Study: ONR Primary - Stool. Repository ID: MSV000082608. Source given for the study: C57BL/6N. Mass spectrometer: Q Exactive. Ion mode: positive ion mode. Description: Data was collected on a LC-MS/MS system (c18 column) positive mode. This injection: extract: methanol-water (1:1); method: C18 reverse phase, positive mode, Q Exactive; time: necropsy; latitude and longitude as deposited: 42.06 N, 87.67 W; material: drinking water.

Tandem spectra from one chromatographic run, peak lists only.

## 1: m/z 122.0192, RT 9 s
122.019/999
84.960/241
97.008/228
78.997/45
99.003/36
60.987/19
102.971/19
116.966/17
104.009/17
79.018/15
120.023/14
100.024/13
62.929/12
56.965/11
69.043/8
68.939/8
75.956/8
85.963/8

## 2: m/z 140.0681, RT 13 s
100.024/999
116.966/708
140.068/568
74.097/433
118.035/353
116.972/178
80.945/162
82.014/146
56.965/76
57.935/55
117.966/48
98.956/45
114.089/37
123.040/30

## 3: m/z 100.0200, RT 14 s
58.998/999
77.009/953
82.014/865
59.941/216
95.019/215
58.933/88
59.999/72
58.954/58
88.004/55
78.009/50
83.014/45
75.936/36
56.965/35
57.935/34

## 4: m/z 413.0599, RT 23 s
239.044/999
221.032/268
179.023/138
98.975/120
161.011/111
158.997/90
192.151/72
381.923/69
216.154/66
280.159/65
177.006/57
70.991/52

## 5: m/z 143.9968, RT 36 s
84.960/999
122.019/515
120.024/378
102.970/179
97.008/133
120.981/67
121.966/50
78.997/35

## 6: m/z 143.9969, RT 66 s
84.960/999
122.019/424
120.024/321
102.970/179
97.008/105
120.981/75
121.966/31

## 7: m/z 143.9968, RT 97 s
84.960/999
122.019/494
120.024/335
102.970/204
97.008/139
120.981/71
121.966/36

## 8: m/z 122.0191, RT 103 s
122.019/999
97.008/251
84.960/183
79.018/65
99.003/53
100.024/45
56.965/38
78.997/37
104.008/20
102.971/19
88.023/19
60.987/16
116.966/13
105.033/12
62.929/11
120.023/10
79.054/10
118.035/10

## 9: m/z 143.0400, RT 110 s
84.960/999
120.024/979
97.008/226
102.970/207
120.981/74
102.013/64
78.997/41
60.958/33
56.965/32

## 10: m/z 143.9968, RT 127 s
84.960/999
122.019/680
120.024/453
97.008/203
102.970/191
120.981/56
121.966/52
78.997/41

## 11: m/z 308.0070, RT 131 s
298.023/999
280.012/305
308.007/295
286.031/43
299.027/43

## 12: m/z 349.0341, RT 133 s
298.023/999
308.007/592
316.034/363
280.012/305
326.017/277
299.027/62
309.010/33

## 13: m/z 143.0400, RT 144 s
120.024/999
84.960/628
97.008/277
102.970/110
60.958/63
78.997/62
102.013/57
120.981/51
79.018/33

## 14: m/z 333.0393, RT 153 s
292.012/999
282.028/986
264.017/598
310.022/298
300.037/77
195.103/67
266.285/64

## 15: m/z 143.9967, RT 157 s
84.960/999
122.019/973
120.024/688
97.008/234
102.970/226
121.966/92
120.981/75
78.997/53
102.013/49
60.958/45
79.018/36
56.965/30

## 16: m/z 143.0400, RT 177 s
120.024/999
84.960/499
97.008/284
102.970/97
60.958/86
79.018/84
102.013/73
78.997/54

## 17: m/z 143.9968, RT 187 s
122.019/999
84.960/826
120.024/709
97.008/276
102.970/143
121.966/142
60.958/75
78.997/64
120.981/63
102.013/43
121.027/31

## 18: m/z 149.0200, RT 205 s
149.023/999
121.029/308
105.033/155
130.029/125
125.961/116
107.950/105
130.966/55
122.019/43
97.008/42
89.940/38
106.041/34
71.930/31
93.034/31
61.050/24

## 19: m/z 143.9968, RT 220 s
122.019/999
84.960/758
120.024/533
79.018/284
97.008/235
102.970/157
121.966/154
88.023/147
60.958/51
78.997/51
120.981/47
102.013/39
56.965/33
70.013/32
121.027/31

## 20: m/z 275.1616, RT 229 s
275.162/999
210.950/170
228.962/121
160.112/120
217.174/71
268.036/65

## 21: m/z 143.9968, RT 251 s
122.019/999
84.960/504
79.018/493
120.024/479
88.023/251
97.008/217
121.966/197
102.970/125
60.958/91
70.013/90
56.965/59
78.997/48
62.929/47
120.981/43

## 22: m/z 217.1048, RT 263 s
217.105/999
162.036/141
157.026/137
192.144/75
107.127/63
65.011/57
61.950/56
56.010/52

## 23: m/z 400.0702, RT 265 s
286.038/999
304.048/865
261.044/545
400.069/240
329.034/80
56.965/77
296.298/76
238.984/62
209.029/62
87.971/54
58.073/52
53.942/50

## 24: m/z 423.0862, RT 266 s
286.038/999
304.049/995
400.070/520
261.043/504
354.064/184
305.054/114
279.052/77
243.033/51
372.076/51
56.965/49
401.073/48
382.058/46
262.046/39
394.042/35
216.069/32
73.879/30

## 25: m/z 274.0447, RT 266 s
258.052/999
274.045/482
259.055/300
232.928/133
59.943/57
89.027/54

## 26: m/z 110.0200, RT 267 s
87.004/999
96.009/120
77.999/102
69.045/64
83.061/44

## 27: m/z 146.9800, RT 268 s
123.964/999
124.015/615
64.928/130
105.954/72
97.008/71
122.019/70
130.029/63
123.023/49
146.981/43
64.955/38
122.923/34

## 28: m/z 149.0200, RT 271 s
149.023/999
121.029/206
130.029/48
107.061/33
65.039/28

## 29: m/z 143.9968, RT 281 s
122.019/999
84.960/525
121.966/433
79.018/413
120.023/387
88.023/270
97.008/190
102.970/105
62.929/88
60.958/85
70.013/68
56.965/54
120.981/46
78.997/40
103.955/37
104.009/31

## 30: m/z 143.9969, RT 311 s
122.019/999
121.966/939
79.018/574
84.960/487
88.023/331
120.024/304
62.929/170
97.008/154
60.958/114
102.970/94
70.013/89
103.956/74
56.965/54
120.965/35
120.981/33
78.997/31

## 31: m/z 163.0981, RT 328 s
163.098/999
100.024/825
139.982/311
118.035/300
140.030/235
113.964/222
82.014/169
140.972/140
116.966/130
72.937/70
121.957/70
131.974/66
80.945/58
113.884/30
59.913/25

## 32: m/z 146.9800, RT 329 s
123.964/999
64.928/215
124.015/175
105.954/80
122.019/47

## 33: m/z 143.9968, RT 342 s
121.966/999
122.019/936
79.018/759
84.960/410
88.023/408
62.930/193
120.024/192
70.013/123
97.008/117
60.958/105
102.970/100
56.965/80
103.955/78
120.965/36

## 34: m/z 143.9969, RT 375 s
79.018/999
121.966/788
88.023/441
122.019/428
84.960/243
62.929/153
70.013/124
56.965/103
120.023/86
60.958/79
97.008/71
103.956/61
102.970/50
120.965/31

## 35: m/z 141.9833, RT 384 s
79.018/999
88.023/516
118.967/493
70.013/174
60.958/113
120.024/112
56.965/91
113.964/88
59.931/87
72.938/87
58.961/78
131.975/61

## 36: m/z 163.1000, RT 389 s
163.098/999
100.024/658
113.963/272
118.035/208
140.030/127
140.972/94
131.974/86
82.014/82
122.071/49
105.033/49
72.937/44
139.982/38
123.079/38
123.040/33
120.155/24
136.087/22
116.966/20

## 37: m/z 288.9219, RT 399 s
90.977/999
242.907/309
220.934/140
224.896/97
135.043/69
92.870/58
56.924/53
53.954/47

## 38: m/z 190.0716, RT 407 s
149.023/999
167.056/264
169.035/122
149.045/96
121.028/63
150.027/54
151.024/31

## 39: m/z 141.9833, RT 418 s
79.018/999
118.967/859
88.023/605
59.931/203
70.013/159
72.937/138
113.964/132
60.958/122
56.965/109
58.961/94
60.045/41
131.974/38
120.024/37
75.100/37
90.948/34
100.957/31

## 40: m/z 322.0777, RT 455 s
299.061/999
283.031/162
281.051/115
300.062/102
267.000/39

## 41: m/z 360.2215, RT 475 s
319.194/999
337.205/969
91.054/87
271.268/79
285.719/66
50.066/63
111.125/62
66.965/54

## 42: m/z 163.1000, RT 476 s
163.098/999
113.964/468
131.974/201
72.937/183
100.024/125
122.071/73
90.948/68
123.079/46
105.033/44
118.035/24
133.953/18
136.086/17

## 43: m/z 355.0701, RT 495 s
91.057/999
285.009/464
73.047/383
355.070/374
95.016/141
93.037/121
268.977/108
79.021/103
61.011/84
117.073/71
131.088/65
303.020/64
286.011/61
77.006/43
331.302/42
75.026/40
313.293/40
71.086/39

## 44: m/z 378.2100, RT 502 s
355.193/999
337.182/983
335.167/706
333.151/231
72.937/73
338.184/65
378.209/58
281.243/56
175.855/44

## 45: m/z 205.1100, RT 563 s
113.964/999
131.974/422
72.937/126
154.990/101
205.108/50
90.948/47
163.098/31

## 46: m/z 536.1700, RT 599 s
299.061/999
167.056/405
91.057/258
344.977/145
149.045/133
281.050/116
73.047/100
359.030/94
239.094/93
300.062/83
415.037/76
283.030/51
221.085/47

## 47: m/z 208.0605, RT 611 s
115.964/999
117.959/695
133.975/274
135.970/253
208.061/116
184.001/86
185.997/59
158.986/48

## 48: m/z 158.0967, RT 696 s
158.096/999
117.960/124
102.091/112
115.963/34
57.070/28

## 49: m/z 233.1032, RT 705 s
191.092/999
233.102/989
150.066/746
73.029/648
191.131/400
150.078/379
124.087/366
174.103/305
190.097/263
149.082/253
190.112/233
188.092/217
215.093/198
148.087/196
216.113/179
216.077/173
149.071/157
175.086/155

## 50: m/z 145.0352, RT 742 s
122.019/999
84.960/320
121.966/254
97.008/96
62.929/57
102.970/53
